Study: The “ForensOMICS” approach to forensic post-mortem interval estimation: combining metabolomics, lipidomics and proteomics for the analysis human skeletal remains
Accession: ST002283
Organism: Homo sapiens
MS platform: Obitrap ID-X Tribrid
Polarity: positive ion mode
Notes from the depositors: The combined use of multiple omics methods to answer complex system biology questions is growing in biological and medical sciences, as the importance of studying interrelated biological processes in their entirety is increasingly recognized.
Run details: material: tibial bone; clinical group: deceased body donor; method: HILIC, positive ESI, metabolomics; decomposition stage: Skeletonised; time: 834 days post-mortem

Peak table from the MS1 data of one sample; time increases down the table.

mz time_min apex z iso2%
885.547 7.34 1.2e5 - -
685.649 7.34 1.2e5 - -
697.438 7.34 1.2e5 - -
555.350 7.34 1.2e5 - -
113.082 7.34 1.1e5 - -
299.207 7.34 1.1e5 - -
820.010 7.34 1.1e5 - -
369.177 7.34 1.1e5 - -
920.684 7.34 1.1e5 1 -
901.623 7.34 1.0e5 2 -
117.078 7.34 1.0e5 - -
534.050 7.34 9.8e4 - -
570.456 7.34 9.7e4 - -
578.412 7.34 9.7e4 - -
240.180 7.34 9.5e4 - -
287.134 7.34 9.5e4 - -
523.669 7.34 9.0e4 - -
489.313 7.34 8.9e4 - -
296.123 7.34 8.7e4 - -
496.420 7.34 8.6e4 - -
371.227 7.34 8.6e4 - -
675.423 7.34 8.5e4 - -
524.373 7.34 8.5e4 - -
353.181 7.34 8.4e4 - -
651.482 7.34 8.2e4 - -
552.482 7.34 7.9e4 - -
424.218 7.34 7.7e4 - -
270.191 7.34 7.6e4 - -
625.727 7.34 7.1e4 - -
258.144 7.34 7.0e4 - -
519.040 7.34 6.8e4 - -
464.429 7.34 6.2e4 - -
142.061 7.34 6.0e4 - -
227.175 7.34 5.3e4 - -
173.103 7.37 2.8e5 - -
441.208 7.37 1.3e5 - -
313.150 7.37 1.0e5 - -
443.224 7.37 8.4e4 - -
329.149 7.38 1.7e5 1 -
684.427 7.38 1.4e5 1 -
295.175 7.38 8.2e4 - -
828.513 7.38 5.3e4 - -
341.192 7.40 6.9e4 - -
258.192 7.40 5.0e4 - -
476.213 7.41 8.2e4 - -
154.097 7.43 2.6e5 - -
270.155 7.43 7.3e4 - -
741.464 7.43 5.6e4 - -
385.244 7.46 7.7e4 - -
483.255 7.47 1.0e5 - -
387.260 7.47 8.9e4 - -
299.207 7.47 5.3e4 - -
143.117 7.48 3.2e5 - -
270.192 7.48 1.7e5 - -
398.203 7.48 6.5e4 - -
496.250 7.48 5.8e4 - -
553.723 7.48 5.7e4 3 -
863.533 7.48 5.3e4 2 -
470.810 7.50 3.1e5 1 -
306.891 7.50 1.9e5 - -
139.987 7.50 1.8e5 - -
687.638 7.50 1.7e5 - -
587.737 7.50 1.6e5 - -
427.813 7.50 1.5e5 - -
140.995 7.50 1.2e5 - -
488.821 7.50 8.5e4 - -
428.798 7.50 8.1e4 - -
468.815 7.50 7.1e4 - -
429.809 7.50 6.6e4 - -
571.713 7.50 5.9e4 - -
545.328 7.50 5.8e4 - -
527.714 7.50 5.5e4 - -
141.065 7.50 5.3e4 - -
200.139 7.51 2.8e5 - -
160.127 7.51 9.4e4 - -
155.092 7.51 8.7e4 - -
371.203 7.51 6.2e4 - -
287.134 7.51 6.1e4 - -
159.128 7.51 5.6e4 - -
261.144 7.51 5.4e4 - -
202.129 7.52 8.5e4 - -
491.223 7.54 5.0e4 - -
274.150 7.54 2.0e5 1 -
469.239 7.54 5.7e4 - -
442.229 7.55 5.4e4 - -
354.177 7.56 6.3e4 - -
285.191 7.58 1.5e5 - -
308.887 7.58 9.3e4 - -
244.176 7.58 7.6e4 - -
713.312 7.58 6.9e4 1 -
196.119 7.60 6.5e4 - -
161.969 7.60 5.3e4 - -
164.128 7.61 2.8e5 - -
363.213 7.61 2.4e5 1 -
157.108 7.61 2.2e5 - -
141.983 7.61 6.1e4 - -
198.123 7.61 5.6e4 - -
186.980 7.62 1.1e5 - -
140.081 7.62 7.3e4 - -
154.097 7.62 6.5e4 - -
